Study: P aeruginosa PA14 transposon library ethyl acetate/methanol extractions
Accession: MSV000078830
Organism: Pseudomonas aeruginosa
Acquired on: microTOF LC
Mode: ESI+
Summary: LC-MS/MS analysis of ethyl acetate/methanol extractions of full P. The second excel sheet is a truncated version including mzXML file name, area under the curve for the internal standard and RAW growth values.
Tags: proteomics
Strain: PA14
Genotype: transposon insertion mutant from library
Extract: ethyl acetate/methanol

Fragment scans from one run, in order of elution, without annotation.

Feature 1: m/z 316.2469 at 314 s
mz = [314.215, 298.221, 272.071, 188.068, 186.092, 175.065, 173.086, 172.080, 170.091, 162.059, 160.074, 159.070, 157.019, 147.066];
i = [887, 151, 63, 281, 154, 491, 57, 248, 64, 143, 74, 999, 60, 84];

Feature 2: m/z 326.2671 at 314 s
mz = [324.237, 224.111, 214.129, 200.109, 199.099, 198.095, 186.091, 185.085, 184.077, 173.085, 172.080, 168.083, 160.075, 159.071];
i = [999, 69, 111, 54, 181, 443, 73, 103, 178, 124, 610, 58, 136, 211];

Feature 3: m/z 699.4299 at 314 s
mz = [555.356, 553.330, 505.259, 503.251, 409.295, 408.282, 407.274, 333.110, 316.100, 315.112, 211.132, 197.125, 171.065, 153.130];
i = [312, 593, 125, 433, 242, 140, 667, 246, 265, 999, 285, 160, 140, 336];

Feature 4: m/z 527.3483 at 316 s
mz = [383.268, 382.269, 381.264, 359.199, 358.193, 357.188, 242.158, 229.140, 212.135, 211.131, 187.054, 172.142, 169.048, 86.098];
i = [48, 183, 696, 81, 168, 686, 49, 80, 158, 999, 200, 49, 111, 44];

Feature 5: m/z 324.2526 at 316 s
mz = [225.116, 224.111, 199.098, 198.092, 187.096, 186.091, 185.087, 184.078, 183.069, 173.083, 172.077, 160.081, 159.070, 145.054];
i = [82, 64, 236, 626, 56, 157, 218, 482, 96, 211, 999, 186, 539, 58];

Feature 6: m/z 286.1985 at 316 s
mz = [284.338, 214.093, 202.092, 201.076, 189.080, 188.078, 187.062, 186.056, 176.068, 175.066, 174.057, 171.098, 147.071, 146.065];
i = [56, 56, 111, 80, 81, 110, 145, 999, 169, 635, 175, 56, 113, 142];

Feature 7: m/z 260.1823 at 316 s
mz = [227.144, 207.878, 189.072, 188.072, 187.061, 186.060, 177.060, 176.065, 175.064, 174.054, 162.058, 148.069, 147.066, 100.921];
i = [75, 122, 105, 129, 88, 190, 102, 207, 999, 119, 170, 116, 228, 119];

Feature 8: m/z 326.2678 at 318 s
mz = [324.234, 214.124, 210.087, 199.100, 198.094, 186.094, 185.083, 184.077, 183.071, 173.086, 172.079, 161.078, 160.075, 159.072];
i = [999, 44, 88, 116, 362, 55, 175, 278, 72, 151, 920, 53, 159, 695];

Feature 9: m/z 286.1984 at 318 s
mz = [284.340, 202.089, 201.081, 189.073, 188.070, 187.061, 186.058, 176.071, 175.063, 174.060, 160.079, 147.069, 146.065, 103.064];
i = [64, 108, 78, 78, 108, 105, 999, 183, 684, 74, 89, 135, 74, 48];

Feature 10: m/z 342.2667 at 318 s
mz = [340.230, 325.219, 324.237, 296.288, 254.156, 214.118, 202.084, 200.104, 188.074, 186.091, 170.099, 162.058, 159.069, 158.067];
i = [144, 172, 209, 167, 200, 139, 167, 214, 139, 205, 163, 469, 999, 158];

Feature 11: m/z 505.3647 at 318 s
mz = [171.140, 154.134, 153.130, 135.120, 109.104, 107.088, 97.068, 95.089, 93.073, 83.087, 69.072];
i = [564, 70, 999, 263, 32, 23, 48, 21, 26, 20, 27];

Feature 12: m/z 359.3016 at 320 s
mz = [356.320, 308.698, 155.132, 153.129, 135.119, 129.126, 111.083, 107.089, 97.066, 95.085, 93.073, 81.072, 73.066, 69.072];
i = [94, 118, 147, 999, 520, 115, 555, 273, 549, 138, 132, 100, 112, 165];

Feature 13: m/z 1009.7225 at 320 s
mz = [359.282, 342.269, 341.271, 293.126, 275.118, 257.105, 239.095, 201.077, 189.151, 172.142, 171.141, 154.134, 153.129, 135.118];
i = [117, 36, 117, 111, 44, 34, 63, 32, 312, 137, 999, 59, 613, 97];

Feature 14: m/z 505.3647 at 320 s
mz = [172.144, 171.142, 154.133, 153.130, 136.124, 135.120, 111.119, 107.089, 97.067, 95.088, 93.075, 83.088];
i = [52, 446, 80, 999, 37, 346, 49, 68, 91, 51, 24, 28];

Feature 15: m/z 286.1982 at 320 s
mz = [284.333, 214.090, 202.088, 200.079, 189.075, 188.076, 187.054, 186.059, 176.067, 175.067, 160.075, 147.068, 146.064, 81.070];
i = [49, 32, 68, 57, 59, 407, 45, 999, 32, 460, 38, 62, 97, 35];

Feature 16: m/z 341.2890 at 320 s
mz = [338.279, 325.230, 324.233, 297.305, 200.096, 198.096, 188.073, 186.091, 175.067, 172.079, 159.068, 158.067, 132.047, 103.058];
i = [251, 224, 580, 210, 224, 307, 587, 468, 475, 999, 363, 370, 203, 286];

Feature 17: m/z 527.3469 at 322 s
mz = [525.355, 514.354, 513.386, 397.232, 383.274, 382.267, 381.260, 358.186, 357.189, 329.159, 239.088, 211.134, 209.093, 169.054];
i = [54, 119, 56, 69, 52, 227, 999, 94, 561, 63, 56, 329, 48, 86];

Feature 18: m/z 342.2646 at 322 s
mz = [324.227, 254.160, 230.112, 228.136, 202.084, 200.110, 189.083, 186.094, 176.076, 175.068, 172.078, 163.058, 159.069, 158.066];
i = [146, 149, 99, 161, 93, 377, 134, 254, 155, 216, 409, 172, 999, 251];

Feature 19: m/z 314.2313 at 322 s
mz = [312.222, 296.327, 202.081, 199.073, 188.068, 186.058, 177.069, 176.061, 175.066, 174.054, 170.095, 147.071, 146.063, 129.076];
i = [534, 190, 206, 128, 403, 393, 187, 233, 999, 246, 203, 174, 354, 124];

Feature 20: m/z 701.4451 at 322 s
mz = [555.342, 503.247, 410.302, 409.293, 385.230, 382.732, 333.113, 316.111, 315.108, 257.070, 217.076, 212.133, 211.135, 169.045];
i = [264, 322, 274, 660, 135, 135, 122, 240, 999, 118, 129, 166, 264, 234];

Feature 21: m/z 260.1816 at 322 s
mz = [258.153, 251.087, 232.147, 204.100, 202.093, 200.068, 189.085, 188.071, 186.063, 176.072, 175.068, 147.070, 146.069, 107.049];
i = [285, 95, 81, 81, 106, 109, 81, 179, 113, 144, 999, 352, 197, 74];

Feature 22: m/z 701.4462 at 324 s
mz = [556.360, 555.349, 531.273, 503.248, 427.448, 410.303, 409.293, 357.191, 333.113, 316.127, 315.107, 239.168, 169.050, 164.151];
i = [265, 282, 93, 359, 93, 98, 999, 131, 265, 107, 955, 107, 98, 90];

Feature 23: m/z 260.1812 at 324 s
mz = [258.145, 200.077, 198.090, 190.081, 188.077, 186.059, 176.067, 175.068, 174.063, 159.070, 158.059, 148.077, 147.078, 146.063];
i = [212, 83, 89, 89, 205, 83, 109, 999, 86, 89, 106, 93, 225, 208];

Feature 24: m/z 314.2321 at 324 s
mz = [312.229, 270.244, 226.087, 200.072, 199.087, 189.082, 188.071, 186.054, 183.064, 175.065, 160.069, 147.071, 146.064, 83.091];
i = [436, 119, 298, 119, 209, 276, 336, 332, 119, 999, 116, 183, 392, 119];

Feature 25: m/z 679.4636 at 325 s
mz = [293.130, 275.111, 257.098, 239.095, 199.173, 189.153, 181.160, 171.142, 163.151, 153.130, 153.056, 107.087, 97.102, 85.030];
i = [175, 118, 104, 178, 935, 120, 991, 999, 588, 908, 107, 113, 134, 101];

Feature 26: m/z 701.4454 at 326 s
mz = [556.366, 555.351, 531.279, 503.248, 410.295, 409.292, 373.154, 357.193, 333.123, 316.110, 315.107, 239.162, 211.134, 169.046];
i = [200, 430, 140, 432, 79, 999, 165, 126, 95, 154, 904, 159, 176, 109];

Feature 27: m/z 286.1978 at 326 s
mz = [284.353, 202.090, 200.076, 189.079, 188.074, 187.063, 186.059, 175.065, 174.059, 162.057, 159.073, 147.070, 146.061, 92.056];
i = [55, 228, 77, 127, 372, 93, 746, 999, 150, 63, 71, 156, 148, 73];

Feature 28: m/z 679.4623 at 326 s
mz = [293.124, 275.112, 239.095, 217.184, 199.171, 182.165, 181.160, 171.141, 163.150, 154.131, 153.130, 153.062, 135.120, 129.058];
i = [139, 84, 206, 78, 659, 105, 696, 736, 570, 118, 999, 80, 164, 106];

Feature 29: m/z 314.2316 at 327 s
mz = [244.196, 201.080, 200.078, 198.099, 188.071, 186.060, 176.075, 175.064, 174.054, 172.075, 157.091, 147.071, 146.063, 72.083];
i = [139, 288, 244, 164, 412, 999, 164, 801, 189, 273, 174, 164, 273, 209];

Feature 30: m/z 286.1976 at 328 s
mz = [284.329, 202.090, 201.070, 200.072, 188.072, 187.061, 186.058, 185.088, 176.072, 175.066, 174.056, 162.061, 147.071, 146.060];
i = [79, 83, 65, 67, 335, 90, 999, 53, 88, 720, 92, 96, 118, 160];

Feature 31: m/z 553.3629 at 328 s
mz = [409.297, 408.284, 407.276, 358.188, 357.190, 311.257, 301.142, 284.263, 262.109, 211.132, 187.058, 174.054, 124.996, 69.074];
i = [132, 360, 915, 180, 999, 110, 162, 103, 103, 434, 276, 107, 129, 136];

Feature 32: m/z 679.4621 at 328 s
mz = [293.121, 257.104, 239.099, 217.184, 199.171, 181.163, 179.068, 172.142, 171.140, 163.151, 153.131, 111.050, 85.032, 83.050];
i = [189, 142, 147, 108, 999, 702, 132, 185, 795, 436, 984, 111, 151, 140];

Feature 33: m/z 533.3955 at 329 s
mz = [403.289, 181.157, 179.146, 171.141, 163.153, 161.136, 154.133, 153.133, 139.141, 137.135, 136.136, 135.119, 111.123, 95.087];
i = [134, 265, 353, 471, 159, 999, 209, 849, 247, 340, 131, 500, 137, 343];

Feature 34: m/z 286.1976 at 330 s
mz = [239.813, 215.089, 202.078, 200.075, 191.093, 188.071, 187.059, 186.058, 176.069, 175.066, 159.066, 147.065, 146.061, 133.060];
i = [59, 105, 49, 222, 52, 256, 168, 591, 69, 999, 82, 102, 82, 63];

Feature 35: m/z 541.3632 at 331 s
mz = [396.280, 395.281, 371.202, 357.188, 353.127, 340.317, 330.192, 321.208, 283.280, 251.096, 225.143, 211.134, 197.113, 84.081];
i = [444, 999, 808, 432, 388, 728, 222, 191, 265, 210, 339, 475, 259, 203];

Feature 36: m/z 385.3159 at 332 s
mz = [382.357, 326.328, 325.328, 324.328, 286.286, 199.177, 171.140, 163.149, 161.137, 135.114, 109.103, 107.085, 95.088, 81.072];
i = [98, 93, 437, 999, 110, 101, 327, 269, 156, 107, 119, 104, 142, 165];

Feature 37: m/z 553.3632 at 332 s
mz = [508.616, 409.291, 408.286, 407.277, 385.226, 383.199, 358.196, 357.189, 258.165, 212.132, 211.134, 201.007, 171.140, 163.147];
i = [112, 297, 266, 930, 115, 115, 297, 614, 179, 139, 999, 109, 118, 109];

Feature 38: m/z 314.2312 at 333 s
mz = [312.194, 298.085, 278.244, 202.087, 188.071, 186.061, 184.074, 182.065, 176.071, 175.066, 172.075, 159.062, 146.062, 102.096];
i = [220, 201, 201, 207, 616, 779, 239, 207, 339, 999, 214, 201, 383, 207];

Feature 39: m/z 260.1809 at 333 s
mz = [258.154, 245.113, 203.091, 188.068, 186.043, 176.145, 176.069, 175.062, 169.053, 147.070, 146.083, 144.087, 130.062, 120.008];
i = [360, 189, 207, 252, 252, 396, 531, 999, 324, 288, 315, 288, 342, 405];

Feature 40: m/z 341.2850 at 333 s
mz = [338.265, 296.195, 227.096, 216.100, 213.093, 202.084, 200.104, 188.045, 186.054, 184.080, 175.079, 174.057, 157.099, 146.063];
i = [508, 473, 491, 456, 438, 578, 666, 526, 999, 561, 859, 473, 508, 456];

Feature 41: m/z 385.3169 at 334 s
mz = [383.356, 325.337, 324.329, 226.184, 163.148, 155.164, 153.125, 135.119, 111.123, 95.085, 81.070, 79.057, 71.085, 69.069];
i = [56, 160, 999, 46, 67, 46, 62, 64, 67, 140, 112, 54, 67, 79];

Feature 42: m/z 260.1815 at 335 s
mz = [258.144, 223.804, 190.063, 188.074, 186.064, 177.043, 176.063, 175.063, 162.107, 162.050, 154.070, 147.071, 146.067, 105.034];
i = [134, 130, 77, 107, 119, 107, 448, 999, 176, 103, 142, 253, 130, 77];

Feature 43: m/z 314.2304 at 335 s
mz = [312.206, 298.338, 260.059, 227.048, 216.100, 214.096, 202.084, 188.069, 186.057, 176.080, 175.067, 171.132, 148.069, 147.066];
i = [305, 267, 244, 282, 252, 290, 618, 259, 778, 259, 999, 244, 267, 244];

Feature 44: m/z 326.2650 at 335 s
mz = [273.133, 227.096, 209.075, 203.100, 198.090, 189.045, 186.102, 185.089, 184.078, 183.038, 175.157, 172.075, 159.067, 121.051];
i = [194, 306, 250, 187, 187, 162, 187, 656, 999, 194, 181, 512, 656, 231];

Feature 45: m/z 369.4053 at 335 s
mz = [329.220, 326.320, 325.329, 324.324, 324.235, 323.302, 314.323, 283.264, 275.144, 267.277, 165.074, 156.173, 142.158, 71.080];
i = [51, 56, 303, 999, 43, 78, 64, 59, 70, 54, 62, 51, 174, 78];

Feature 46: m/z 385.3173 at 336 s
mz = [326.347, 325.331, 324.329, 182.169, 180.153, 153.128, 137.139, 135.126, 111.056, 107.089, 98.111, 95.085, 93.073, 81.070];
i = [89, 279, 999, 76, 69, 237, 69, 277, 101, 221, 72, 78, 139, 92];

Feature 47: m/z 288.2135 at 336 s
mz = [286.183, 273.228, 214.090, 189.077, 188.068, 186.058, 176.044, 175.064, 174.062, 161.054, 147.066, 146.062, 131.068, 130.070];
i = [999, 41, 40, 82, 268, 680, 51, 566, 98, 42, 74, 114, 45, 62];

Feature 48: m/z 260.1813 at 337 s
mz = [245.113, 229.098, 188.073, 177.061, 175.068, 161.086, 159.070, 158.067, 147.071, 146.064, 120.050, 86.104];
i = [104, 134, 164, 179, 999, 139, 119, 144, 134, 99, 129, 129];

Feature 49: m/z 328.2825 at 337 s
mz = [326.370, 326.248, 305.125, 236.107, 227.103, 186.086, 185.089, 184.203, 184.077, 172.080, 160.076, 159.073, 139.007, 136.128];
i = [138, 999, 106, 98, 98, 258, 154, 117, 282, 202, 106, 691, 136, 98];

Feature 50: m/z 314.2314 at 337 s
mz = [312.202, 296.196, 271.206, 227.096, 226.089, 188.077, 187.061, 186.057, 182.057, 176.071, 175.068, 172.075, 157.083, 146.060];
i = [278, 203, 265, 191, 191, 450, 333, 321, 191, 210, 999, 191, 234, 500];

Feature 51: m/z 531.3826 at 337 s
mz = [181.163, 180.144, 179.145, 171.142, 163.151, 162.139, 161.136, 154.132, 153.131, 137.133, 135.120, 109.108, 107.089, 95.087];
i = [199, 131, 322, 521, 138, 113, 396, 74, 999, 243, 396, 77, 133, 250];

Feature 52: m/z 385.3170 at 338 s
mz = [325.332, 324.332, 273.187, 221.114, 212.127, 163.153, 161.135, 153.132, 137.097, 135.121, 113.067, 105.067, 95.086, 83.091];
i = [384, 999, 90, 85, 77, 159, 348, 266, 100, 210, 67, 95, 67, 61];

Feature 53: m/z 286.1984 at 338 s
mz = [227.135, 202.090, 201.078, 200.071, 189.081, 188.073, 187.058, 186.059, 176.071, 175.067, 161.054, 147.068, 146.063, 119.061];
i = [62, 141, 95, 112, 116, 556, 232, 999, 118, 883, 68, 122, 76, 64];

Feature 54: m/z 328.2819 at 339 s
mz = [326.370, 326.249, 273.138, 198.090, 186.087, 185.086, 184.080, 172.077, 171.038, 165.059, 160.069, 159.066, 123.122, 111.083];
i = [214, 999, 76, 102, 76, 214, 282, 135, 102, 74, 84, 127, 74, 107];

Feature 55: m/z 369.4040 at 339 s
mz = [367.244, 343.197, 328.261, 326.328, 325.328, 324.329, 283.270, 249.142, 202.111, 159.127, 142.170, 124.121, 109.107, 86.104];
i = [69, 97, 92, 146, 176, 999, 64, 54, 69, 66, 112, 49, 64, 89];

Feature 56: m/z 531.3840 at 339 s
mz = [531.383, 199.169, 181.161, 179.145, 171.141, 163.152, 161.134, 155.144, 153.131, 137.136, 135.119, 111.088, 109.104, 95.089];
i = [484, 320, 565, 92, 454, 356, 396, 153, 999, 322, 553, 130, 165, 184];

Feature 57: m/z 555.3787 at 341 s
mz = [553.332, 465.253, 410.295, 409.294, 407.283, 385.223, 383.200, 358.185, 357.192, 313.095, 286.200, 239.168, 211.133, 187.061];
i = [321, 206, 174, 999, 112, 156, 117, 202, 573, 174, 121, 325, 573, 186];

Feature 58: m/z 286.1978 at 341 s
mz = [272.144, 268.184, 219.137, 217.837, 200.076, 198.096, 188.073, 187.067, 186.056, 176.069, 175.063, 146.060, 118.068, 104.050];
i = [87, 90, 78, 90, 166, 193, 249, 148, 894, 175, 999, 116, 83, 81];

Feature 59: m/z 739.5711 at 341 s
mz = [737.395, 468.060, 426.236, 382.267, 381.999, 381.264, 333.985, 314.210, 313.363, 274.114, 259.108, 211.130, 163.147, 129.061];
i = [50, 56, 50, 262, 52, 999, 77, 54, 60, 54, 58, 145, 54, 48];

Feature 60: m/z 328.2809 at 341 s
mz = [326.251, 273.137, 246.102, 202.111, 198.103, 190.037, 187.096, 186.093, 185.085, 184.080, 173.082, 172.080, 159.069, 69.048];
i = [999, 26, 25, 26, 26, 26, 27, 81, 214, 179, 43, 92, 146, 37];
